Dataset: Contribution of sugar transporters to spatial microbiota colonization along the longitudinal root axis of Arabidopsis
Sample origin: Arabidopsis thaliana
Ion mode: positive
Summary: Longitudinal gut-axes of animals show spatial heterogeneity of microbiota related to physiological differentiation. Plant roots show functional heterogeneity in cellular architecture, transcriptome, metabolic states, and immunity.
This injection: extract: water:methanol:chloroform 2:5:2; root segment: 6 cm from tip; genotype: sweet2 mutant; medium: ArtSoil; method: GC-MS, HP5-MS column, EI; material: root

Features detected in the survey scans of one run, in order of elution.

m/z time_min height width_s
124.1 6.87 1.1e4 2
81.1 6.87 9.3e3 2
95.0 6.87 8.9e3 2
67.0 6.87 8.2e3 2
141.1 6.87 8.0e3 2
138.1 6.87 7.8e3 2
123.1 6.87 7.2e3 2
94.0 6.87 7.0e3 2
80.1 6.87 6.4e3 2
111.1 6.87 5.0e3 2
68.1 6.87 4.8e3 2
108.0 6.87 4.6e3 2
112.1 6.87 4.3e3 1
101.0 6.87 3.3e3 2
121.0 6.87 3.2e3 2
114.0 6.87 2.7e3 2
126.1 6.88 1.3e4 2
140.1 6.88 3.0e3 2
146.0 6.90 2.2e3 2
325.1 6.91 1.1e4 1
207.0 6.91 7.1e3 2
265.0 6.91 4.4e3 1
191.0 6.91 2.9e3 2
193.0 6.91 2.4e3 2
249.0 6.92 3.2e3 2
228.0 6.93 9.5e3 1
129.0 6.93 3.7e3 1
140.0 6.94 2.9e3 2
101.0 6.94 2.6e3 2
87.0 6.94 1.8e4 2
126.0 6.94 1.4e4 2
82.1 6.94 1.4e4 2
139.1 6.94 1.4e4 2
96.1 6.94 1.1e4 2
124.1 6.94 9.7e3 2
81.1 6.94 8.8e3 2
138.1 6.94 7.8e3 2
67.0 6.94 7.6e3 2
95.1 6.94 7.3e3 2
122.1 6.94 7.1e3 2
80.0 6.94 6.6e3 2
94.0 6.94 6.5e3 2
123.1 6.94 6.3e3 2
108.0 6.94 4.8e3 2
112.0 6.94 4.7e3 1
111.0 6.94 4.2e3 2
93.0 6.94 4.0e3 2
105.0 6.94 3.4e3 2
121.1 6.94 3.2e3 1
114.0 6.94 2.6e3 1
141.1 6.94 6.2e3 2
115.0 6.96 3.3e3 4
146.1 6.97 2.3e3 2
251.1 6.97 1.1e4 2
182.0 6.97 2.2e3 3
113.0 6.98 7.4e3 2
99.0 6.98 2.5e3 2
120.0 6.98 2.4e3 2
171.1 6.99 9.1e3 2
68.0 6.99 7.1e3 2
143.0 6.99 5.1e3 3
109.0 6.99 4.6e3 2
195.0 6.99 2.9e3 2
252.0 6.99 2.7e3 3
112.0 6.99 2.4e3 2
142.1 6.99 1.9e4 2
210.0 6.99 8.6e3 2
212.1 6.99 7.2e3 2
156.0 6.99 5.6e3 1
220.1 6.99 4.6e3 2
70.0 6.99 4.4e3 3
114.0 6.99 4.3e3 2
161.0 6.99 2.1e3 2
102.0 6.99 4.1e3 2
71.0 6.99 2.5e3 6
150.0 7.00 2.4e3 2
66.0 7.00 1.0e4 2
133.0 7.00 8.1e3 2
219.0 7.00 6.9e3 1
190.1 7.00 1.1e4 1
175.0 7.00 4.9e3 1
191.0 7.00 4.0e3 2
117.0 7.01 3.7e3 4
145.0 7.01 2.4e3 2
204.1 7.01 3.1e3 1
173.0 7.01 2.5e3 1
125.0 7.03 8.0e3 1
169.0 7.03 5.7e3 1
95.0 7.03 3.2e3 2
221.1 7.04 9.2e3 1
227.0 7.04 2.2e3 1
225.0 7.04 1.5e4 1
205.0 7.04 7.9e3 1
162.0 7.04 5.4e3 1
332.0 7.04 3.4e3 2
240.0 7.04 2.5e3 1
150.0 7.07 6.4e3 1
151.1 7.07 2.1e3 2
116.0 7.12 1.5e4 2
71.1 7.12 1.2e4 2
164.0 7.12 8.5e3 1
85.1 7.12 5.9e3 3
151.0 7.12 4.9e3 1
61.0 7.13 1.4e4 2
144.0 7.13 1.3e4 1
188.0 7.13 8.9e3 1
158.0 7.13 8.7e3 1
99.1 7.13 6.6e3 2
114.0 7.13 4.8e3 2
113.0 7.13 4.7e3 2
143.0 7.13 4.5e3 4
189.0 7.13 4.3e3 2
165.0 7.13 3.6e3 2
129.0 7.13 3.5e3 3
177.0 7.14 9.9e3 1
219.1 7.14 8.8e3 1
281.0 7.15 2.5e3 2
154.0 7.15 2.7e3 1
250.9 7.15 2.3e3 1
323.0 7.15 2.3e3 1
81.0 7.15 1.2e4 1
111.0 7.15 8.7e3 2
339.0 7.15 2.7e3 1
109.0 7.15 2.2e3 2
142.1 7.16 1.8e4 2
113.0 7.16 8.4e3 2
112.0 7.16 3.5e3 2
98.0 7.16 3.4e3 2
84.0 7.16 3.1e3 2
146.1 7.19 2.8e3 1
71.1 7.20 1.5e4 2
101.0 7.20 6.8e3 2
129.1 7.20 4.9e3 2
116.0 7.20 3.8e3 2
173.0 7.20 3.4e3 1
111.0 7.21 4.4e3 2
160.0 7.21 2.3e3 2
137.0 7.25 9.9e3 2
138.0 7.25 5.5e3 2
105.0 7.25 3.6e3 2
103.0 7.27 5.5e3 2
170.0 7.27 5.3e3 1
188.1 7.27 7.9e3 1
146.0 7.27 7.2e3 2
129.0 7.27 3.2e3 2
171.0 7.27 3.0e3 2
85.0 7.27 2.6e3 4
152.0 7.28 7.9e3 2
167.0 7.28 2.6e3 2
355.1 7.28 1.0e4 2
267.0 7.28 8.6e3 2
356.1 7.28 4.0e3 1
357.0 7.28 2.5e3 1
221.0 7.28 2.2e3 2
115.0 7.36 5.2e3 1
201.1 7.37 2.6e3 3
117.0 7.38 9.1e3 2
187.1 7.39 1.7e4 1
132.0 7.39 4.5e3 2
129.0 7.39 3.0e3 3
128.1 7.40 1.2e4 1
356.0 7.42 4.0e3 1
355.0 7.42 9.7e3 1
267.0 7.42 8.5e3 1
357.0 7.42 2.7e3 1
114.0 7.43 4.2e3 1
216.1 7.44 9.7e3 2
188.1 7.44 8.8e3 2
115.0 7.44 2.6e3 2
189.0 7.44 2.1e3 1
102.0 7.45 2.4e3 2
242.0 7.46 2.2e3 1
106.0 7.46 1.5e4 1
82.5 7.46 7.1e3 1
117.0 7.46 5.4e3 2
179.1 7.46 4.7e3 2
136.0 7.46 3.8e3 2
105.0 7.46 3.7e3 2
104.0 7.46 3.5e3 2
129.0 7.46 2.9e3 2
195.1 7.46 1.3e4 1
178.0 7.46 7.6e3 1
150.0 7.46 3.8e3 2
189.0 7.51 4.5e3 2
89.0 7.51 3.9e3 2
172.0 7.51 2.3e3 2
74.1 7.51 1.2e4 2
146.1 7.51 9.0e3 2
103.0 7.51 5.8e3 3
285.0 7.51 2.6e3 2
142.1 7.51 2.2e3 2
249.0 7.52 1.4e4 2
191.0 7.52 6.3e3 2
188.1 7.52 6.1e3 1
251.0 7.52 5.8e3 1
117.0 7.52 5.2e3 3
170.1 7.52 4.5e3 2
192.9 7.52 3.6e3 2
204.9 7.52 2.8e3 2
353.1 7.52 2.6e3 1
